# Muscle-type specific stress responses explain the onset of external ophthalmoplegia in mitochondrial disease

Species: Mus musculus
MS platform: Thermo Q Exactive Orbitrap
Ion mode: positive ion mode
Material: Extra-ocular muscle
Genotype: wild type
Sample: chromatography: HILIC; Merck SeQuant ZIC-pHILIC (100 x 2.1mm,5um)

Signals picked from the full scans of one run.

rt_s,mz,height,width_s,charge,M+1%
715,304.161,2.5e5,9,-,-
715,157.074,2.5e5,9,-,-
715,257.153,2.4e5,12,-,-
715,212.087,2.3e5,11,-,-
715,118.082,1.7e5,51,-,-
715,476.093,1.6e5,7,-,-
715,156.070,1.3e5,12,-,-
715,184.181,1.3e5,11,-,-
715,164.008,1.1e5,14,-,-
715,142.086,9.6e4,39,-,-
717,219.097,6.0e5,11,1,9
717,158.161,4.3e5,13,-,-
717,609.083,3.8e5,11,-,-
717,384.150,3.0e5,11,-,-
717,180.087,2.2e5,12,-,-
717,162.087,1.6e5,13,-,-
717,180.044,1.4e5,33,-,-
717,276.084,1.3e5,18,-,-
717,284.053,1.3e5,21,-,-
717,254.139,9.9e4,11,-,-
718,402.056,4.2e5,11,-,-
718,646.194,1.7e5,14,-,-
718,631.149,1.5e5,11,-,-
718,491.056,1.4e5,9,-,-
718,118.082,1.1e5,14,-,-
719,98.984,3.1e5,11,-,-
719,145.050,2.8e5,23,-,-
720,233.113,1.9e6,11,1,8
720,262.151,1.4e5,11,-,-
720,279.067,1.2e5,23,-,-
720,389.132,1.1e5,12,-,-
721,216.087,5.8e5,11,1,8
721,109.028,3.8e5,13,-,-
721,260.053,2.8e5,18,-,-
722,58.065,5.4e5,20,-,-
722,207.005,3.6e5,19,-,-
722,447.031,2.1e5,12,-,-
724,175.083,4.8e5,12,-,-
724,276.155,4.7e5,12,1,13
725,447.067,1.5e6,11,1,11
725,218.984,5.1e5,26,-,-
725,192.032,4.3e5,48,-,-
725,203.007,4.0e5,24,-,-
725,244.029,2.2e5,22,-,-
725,562.155,1.4e5,11,-,-
725,58.021,1.3e5,21,-,-
725,316.961,1.1e5,18,-,-
725,206.066,1.0e5,34,-,-
725,275.935,9.8e4,21,-,-
726,61.040,6.0e5,20,-,-
726,58.021,3.7e5,14,-,-
726,171.005,2.4e5,15,-,-
726,223.075,2.3e5,14,-,-
726,118.091,1.4e5,12,-,-
727,233.150,8.0e5,12,1,12
727,191.066,1.9e5,12,-,-
727,300.984,1.2e5,15,-,-
728,116.011,1.6e5,25,-,-
728,219.134,1.2e5,9,-,-
730,291.047,2.1e5,14,-,-
730,308.075,1.9e5,13,-,-
730,85.028,1.1e5,6,-,-
731,278.063,1.7e6,21,-,-
731,603.153,9.7e5,19,1,20
731,273.037,6.2e5,13,1,8
731,219.005,5.4e5,13,-,-
731,487.166,4.9e5,21,1,25
731,58.022,4.3e5,9,-,-
731,505.176,4.2e5,20,-,-
731,225.016,3.8e5,19,-,-
731,306.095,3.0e5,21,-,-
731,521.067,2.4e5,11,1,19
731,237.016,2.0e5,12,-,-
731,144.102,1.1e5,20,-,-
731,504.192,1.0e5,19,-,-
732,765.205,2.0e5,13,1,23
732,260.011,1.3e5,26,-,-
732,554.078,1.3e5,18,-,-
732,422.036,1.2e5,14,-,-
733,471.085,1.5e5,12,-,-
733,288.129,1.1e5,14,-,-
734,83.060,2.1e6,88,-,-
734,584.089,4.1e5,13,1,19
734,550.234,2.8e5,22,1,21
735,174.149,3.6e5,21,-,-
735,405.009,2.5e5,15,-,-
737,527.158,4.2e5,22,1,20
737,273.048,1.5e5,12,-,-
737,366.096,1.1e5,12,-,-
737,543.132,1.0e5,26,-,-
738,431.177,1.0e5,11,-,-
738,359.085,9.7e4,14,-,-
739,291.130,1.1e6,12,1,13
739,256.928,1.1e5,25,-,-
741,303.048,1.4e5,21,-,-
743,176.038,4.5e5,9,-,-
743,75.100,3.7e5,31,-,-
743,400.145,1.1e5,11,-,-
744,538.083,9.3e4,12,-,-
745,244.067,1.6e5,12,-,-
746,198.097,1.4e6,12,1,7
746,203.053,6.5e5,11,1,8
746,274.014,4.6e5,12,-,-
746,301.071,2.5e5,14,-,-
746,244.079,2.0e5,9,-,-
746,383.116,1.6e5,11,-,-
746,285.093,1.6e5,12,-,-
746,358.021,1.0e5,14,-,-
747,152.057,6.1e5,12,-,-
747,61.040,5.8e5,9,-,-
747,58.065,3.0e5,7,-,-
747,386.047,2.1e5,12,-,-
747,260.044,1.5e5,12,-,-
747,212.106,1.2e5,27,-,-
748,537.099,1.4e5,13,-,-
748,212.087,1.3e5,34,-,-
748,260.076,1.1e5,11,-,-
748,645.131,1.0e5,13,1,33
750,624.095,1.2e5,11,-,-
750,581.193,1.1e5,8,-,-
751,667.228,2.6e5,17,-,-
751,58.065,2.5e5,19,-,-
751,140.011,1.6e5,11,-,-
751,260.053,1.3e5,13,-,-
751,305.074,1.0e5,11,-,-
752,59.061,1.3e6,5,-,-
752,102.055,1.6e5,11,-,-
753,130.050,1.2e6,14,1,7
753,127.039,1.2e6,8,1,8
753,408.161,9.9e5,14,1,22
753,287.087,9.4e5,12,1,12
753,521.067,8.7e5,9,1,18
753,263.087,7.4e5,11,1,10
753,207.005,6.9e5,12,1,9
753,98.984,4.8e5,13,-,-
753,565.127,4.3e5,9,1,22
753,609.188,3.8e5,8,1,23
753,284.053,3.1e5,11,-,-
753,84.044,3.0e5,8,-,-
753,241.082,2.7e5,11,-,-
753,587.109,2.3e5,11,1,22
753,322.124,2.1e5,11,-,-
753,245.077,2.1e5,11,-,-
753,88.039,2.0e5,7,-,-
753,298.993,1.8e5,17,-,-
753,626.215,1.6e5,7,-,-
753,176.165,1.6e5,25,-,-
754,684.255,2.2e6,18,1,27
754,283.019,1.8e6,15,1,7
754,631.170,1.4e6,11,1,29
754,343.054,9.4e5,15,1,11
754,269.077,3.4e5,12,-,-
754,266.042,1.8e5,11,-,-
754,328.995,1.7e5,11,-,-
754,543.049,1.5e5,12,-,-
754,302.063,1.3e5,11,-,-
754,689.210,1.2e5,26,-,-
754,185.056,1.2e5,13,-,-
754,195.076,1.0e5,9,-,-
756,328.151,2.9e5,46,-,-
756,392.166,9.5e4,9,-,-
757,143.118,1.5e5,18,-,-
757,667.083,1.0e5,9,-,-
757,475.203,1.0e5,13,-,-
758,205.118,9.9e5,11,1,10
758,150.091,8.8e5,20,-,-
758,234.077,1.6e5,39,-,-
758,308.082,1.1e5,12,-,-
759,74.098,1.4e5,12,-,-
759,346.126,1.3e5,11,-,-
760,104.071,2.2e6,23,-,-
760,114.066,2.0e6,8,-,-
760,307.083,1.2e6,11,2,23
760,68.128,1.9e5,12,-,-
760,291.082,1.6e5,11,-,-
760,290.098,9.6e4,13,-,-
761,635.141,2.0e5,14,1,25
763,64.016,2.9e5,52,-,-
765,138.066,5.4e5,6,-,-
766,336.140,9.9e4,13,-,-
767,242.642,4.5e5,14,2,26
767,259.092,9.9e4,9,-,-
769,114.066,2.3e6,7,-,-
769,355.019,1.3e5,11,-,-
770,187.000,5.7e5,30,-,-
770,142.948,2.6e5,24,-,-
770,238.038,1.5e5,10,-,-
770,262.139,1.4e5,11,-,-
770,150.128,1.2e5,23,-,-
773,58.065,2.2e5,13,-,-
773,208.982,1.7e5,27,-,-
774,114.066,2.2e6,13,-,-
774,118.083,1.4e5,18,-,-
774,204.027,1.4e5,31,-,-
774,276.155,1.2e5,12,-,-
776,290.146,9.9e4,12,-,-
778,248.076,3.6e5,11,1,11
778,304.161,2.3e5,12,1,13
778,293.134,1.9e5,10,-,-
778,118.082,1.3e5,29,-,-
778,240.925,1.0e5,23,-,-
778,74.094,9.4e4,21,-,-
779,61.040,6.2e5,91,-,-
779,249.072,1.9e5,11,-,-
783,168.990,4.6e5,11,-,-
783,139.123,3.7e5,107,1,12
783,360.012,1.5e5,11,-,-
783,190.971,1.4e5,10,-,-
783,186.016,1.2e5,10,-,-
783,158.922,1.1e5,23,-,-
784,338.030,1.4e6,12,1,8
784,58.065,2.0e5,13,-,-
784,212.106,1.1e5,35,-,-
791,260.197,2.7e5,16,1,15
791,118.082,1.2e5,31,-,-
791,142.939,1.0e5,16,-,-
792,260.001,1.1e5,13,-,-
794,248.022,1.3e5,8,-,-
796,133.028,1.1e5,10,-,-
798,58.065,2.2e5,7,-,-
798,210.061,1.4e5,30,-,-
800,144.982,3.3e5,125,-,-
800,118.082,1.2e5,17,-,-
803,132.077,1.3e6,17,-,-
803,464.081,5.8e5,13,1,16
804,58.065,2.1e5,24,-,-
805,114.066,2.2e6,16,-,-
805,257.153,2.7e5,164,-,-
805,215.016,2.4e5,36,-,-
805,230.990,1.8e5,45,-,-
807,479.198,1.6e5,11,1,22
807,434.140,1.5e5,12,1,19
809,424.102,1.3e5,11,-,-
810,76.076,9.7e4,30,-,-
811,221.149,9.5e4,17,-,-
817,306.075,1.8e5,14,-,-
819,118.082,1.1e5,43,-,-
819,142.948,1.0e5,68,-,-
825,176.165,5.3e5,20,1,11
829,58.065,2.0e5,29,-,-
833,175.144,4.1e5,13,1,9
834,136.022,4.2e5,36,-,-
840,301.152,1.3e5,13,-,-
841,118.082,1.1e5,31,-,-
843,177.087,1.3e5,18,-,-
844,158.922,1.7e5,86,-,-
844,236.149,1.4e5,22,-,-
848,83.060,1.8e6,20,-,-
850,61.040,6.8e5,8,-,-
850,109.076,2.6e5,20,-,-
850,180.044,1.6e5,506,-,-
850,111.092,1.5e5,215,-,-
850,174.896,1.3e5,62,-,-
858,74.098,3.2e5,6,1,6
859,136.022,4.4e5,27,-,-
860,58.065,2.1e5,12,-,-
865,83.060,1.6e6,38,-,-
865,90.091,6.6e5,33,-,-
865,158.129,1.2e5,17,-,-
865,131.118,1.1e5,26,-,-
865,204.147,9.6e4,19,-,-
869,148.097,3.8e5,96,-,-
871,118.082,1.2e5,19,-,-
872,58.065,2.1e5,15,-,-
872,322.077,2.0e5,12,1,13
872,118.082,1.1e5,20,-,-
877,132.102,6.2e5,29,1,8
878,62.060,4.4e5,6,-,-
878,138.066,4.1e5,83,-,-
881,136.022,4.3e5,27,-,-
882,347.229,2.3e5,19,1,17
885,62.060,1.8e6,7,-,-
885,104.107,1.3e6,6,-,-
888,189.160,1.0e6,17,1,11
888,118.082,1.3e5,26,-,-
888,87.092,1.1e5,43,-,-
891,191.139,6.5e5,17,-,-
896,177.087,2.7e5,21,-,-
897,116.071,1.3e6,22,1,6
897,115.087,4.1e5,20,-,-
897,70.065,3.8e5,26,-,-
897,204.134,1.7e5,15,-,-
898,58.065,3.7e5,19,-,-
898,273.148,1.2e5,21,-,-
900,218.150,6.1e5,15,1,11
901,118.091,1.5e5,205,-,-
904,83.060,1.5e6,18,-,-
904,72.081,4.2e5,124,-,-
906,205.004,1.1e5,60,-,-
907,61.040,6.6e5,16,-,-
907,97.991,5.9e5,113,-,-
907,179.128,3.2e5,9,2,22
908,60.081,9.0e5,9,-,-
908,88.076,8.0e5,191,-,-
908,357.249,6.6e5,21,1,17
909,118.082,1.3e5,27,-,-
910,104.103,1.7e6,6,-,-
910,58.065,1.4e6,11,-,-
911,83.060,1.9e6,16,-,-
911,104.071,1.9e6,29,-,-
911,59.061,1.5e6,20,-,-
911,106.086,3.8e5,229,-,-
911,104.101,2.8e5,5,-,-
913,125.038,1.7e5,428,-,-
914,104.134,3.7e5,8,-,-
914,103.995,1.3e5,20,-,-
915,139.018,1.3e6,189,-,-
915,244.033,1.6e5,23,-,-
915,228.232,1.4e5,50,-,-
915,357.933,1.0e5,26,-,-
916,60.081,1.6e6,8,1,5
916,105.104,8.6e5,21,1,6
916,218.984,7.6e5,132,1,7
916,203.007,7.2e5,115,-,-
916,61.040,6.4e5,53,-,-
916,59.073,3.7e5,29,-,-
916,325.160,3.3e5,18,-,-
916,276.975,1.4e5,22,-,-
916,157.097,1.1e5,26,-,-
916,180.159,1.1e5,55,-,-
916,73.065,9.6e4,123,-,-
917,300.983,2.0e5,33,-,-
917,316.961,1.9e5,35,-,-
917,297.916,1.3e5,12,-,-
917,197.008,1.3e5,21,-,-
917,242.000,1.2e5,21,-,-
918,104.079,4.5e5,12,-,-
918,322.993,2.9e5,63,-,-
918,104.096,2.3e5,19,-,-
918,104.220,1.5e5,16,-,-
918,313.176,1.0e5,29,-,-
920,260.011,2.3e5,60,-,-
920,275.934,1.4e5,12,-,-
920,104.093,1.1e5,26,-,-
920,173.081,1.0e5,61,-,-
920,200.974,9.7e4,18,-,-
921,58.065,1.7e6,18,1,5
921,104.118,2.3e5,14,-,-
921,373.911,1.2e5,15,-,-
922,60.081,1.6e6,6,-,-
922,75.100,8.9e5,52,-,-
923,97.040,1.8e5,45,-,-
923,118.082,1.3e5,31,-,-
924,83.060,1.7e6,20,-,-
924,69.045,4.6e5,178,-,-
924,176.961,2.4e5,52,-,-
925,341.003,1.6e5,169,-,-
925,212.212,1.6e5,173,-,-
925,204.007,1.1e5,27,-,-
927,136.022,5.1e5,52,1,13
927,205.068,1.7e5,13,-,-
928,104.136,2.8e5,6,-,-
928,193.134,2.1e5,50,-,-
928,275.978,1.1e5,14,-,-
928,166.064,9.7e4,127,-,-
929,83.060,1.8e6,7,-,-
929,59.061,1.4e6,8,-,-
929,104.221,1.0e5,13,-,-
931,161.128,9.1e5,20,1,11
933,74.094,1.7e5,14,-,-
936,189.135,8.9e5,18,1,8
937,180.105,3.1e5,25,-,-
940,104.071,1.6e6,11,-,-
940,76.076,7.7e5,11,1,4
941,59.061,1.2e6,15,-,-
943,74.099,1.4e5,24,-,-
943,118.082,1.4e5,37,-,-
947,103.087,1.7e5,24,-,-
948,104.071,1.6e6,13,-,-
948,69.045,3.9e5,9,-,-
953,59.061,1.2e6,13,-,-
953,58.065,3.1e5,18,-,-
953,118.083,1.3e5,14,-,-
956,265.112,2.5e5,43,-,-
959,112.087,5.5e5,7,-,-
960,139.018,1.0e6,11,-,-
961,232.166,1.2e5,19,-,-
966,123.040,1.1e6,158,-,-
966,59.061,1.1e6,5,-,-
966,169.095,5.5e5,20,-,-
966,257.153,2.9e5,49,1,11
966,226.086,2.8e5,20,-,-
966,267.059,2.4e5,24,-,-
966,250.051,2.0e5,21,-,-
966,166.046,1.8e5,354,-,-
966,212.106,1.7e5,25,-,-
966,147.106,1.6e5,8,-,-
966,212.084,1.5e5,19,-,-
966,214.099,1.5e5,36,-,-
966,213.094,1.3e5,18,-,-
966,283.036,1.3e5,23,-,-
966,203.223,1.1e5,14,-,-
967,185.069,2.7e5,18,-,-
967,147.119,2.0e5,17,-,-
967,429.142,1.4e5,14,-,-
967,215.094,1.0e5,28,-,-
968,84.081,1.1e6,8,-,-
968,358.200,1.0e6,13,1,15
968,129.102,4.3e5,17,1,8
968,210.109,1.7e5,20,-,-
